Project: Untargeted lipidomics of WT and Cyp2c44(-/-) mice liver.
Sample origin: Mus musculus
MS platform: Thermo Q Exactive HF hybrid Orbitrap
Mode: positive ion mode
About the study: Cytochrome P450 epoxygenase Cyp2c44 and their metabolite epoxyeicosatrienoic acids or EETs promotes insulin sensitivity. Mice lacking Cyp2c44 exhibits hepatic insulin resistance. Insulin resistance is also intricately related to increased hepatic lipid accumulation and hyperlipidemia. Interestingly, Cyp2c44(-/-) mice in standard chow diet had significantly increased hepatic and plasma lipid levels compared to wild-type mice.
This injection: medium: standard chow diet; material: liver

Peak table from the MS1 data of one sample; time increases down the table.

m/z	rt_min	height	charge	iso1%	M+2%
539.445	7.81	5.6e6	1	41	-
636.520	7.81	2.7e6	-	-	-
668.510	7.81	2.3e6	1	38	-
885.550	7.81	1.9e6	-	-	-
920.587	7.81	1.4e6	1	51	-
463.378	7.81	1.2e6	-	-	-
209.153	7.81	1.2e6	-	-	-
571.473	7.81	1.1e6	1	54	-
896.699	7.83	7.9e6	1	70	23
472.399	7.83	2.7e6	1	30	-
634.541	7.83	1.5e6	-	-	-
333.206	7.83	1.3e6	-	-	-
792.517	7.83	1.1e6	-	-	-
569.458	7.83	9.3e5	-	-	-
865.580	7.83	9.0e5	-	-	-
712.471	7.84	6.2e6	1	59	-
850.252	7.84	4.7e6	1	78	59
594.450	7.84	4.1e6	1	37	-
570.546	7.84	3.7e6	1	34	-
592.468	7.84	2.8e6	-	-	-
836.544	7.84	2.0e6	1	74	-
695.444	7.84	1.8e6	-	-	-
568.458	7.84	1.4e6	-	-	-
908.699	7.84	1.4e6	1	63	-
640.587	7.84	1.3e6	1	39	-
634.506	7.84	9.5e5	-	-	-
820.551	7.85	8.6e6	1	50	-
599.445	7.85	8.0e6	1	38	-
285.221	7.85	5.0e6	1	25	-
760.492	7.85	4.5e6	1	49	-
461.397	7.85	1.2e6	-	-	-
858.527	7.85	1.1e6	-	-	-
307.190	7.86	9.1e6	1	24	-
576.465	7.86	8.1e6	1	43	-
796.550	7.86	5.9e6	1	49	-
339.289	7.86	5.8e6	1	23	-
566.455	7.86	5.1e6	-	-	-
1112.767	7.86	5.1e6	1	81	-
385.273	7.86	4.5e6	1	31	-
593.493	7.86	3.5e6	1	34	-
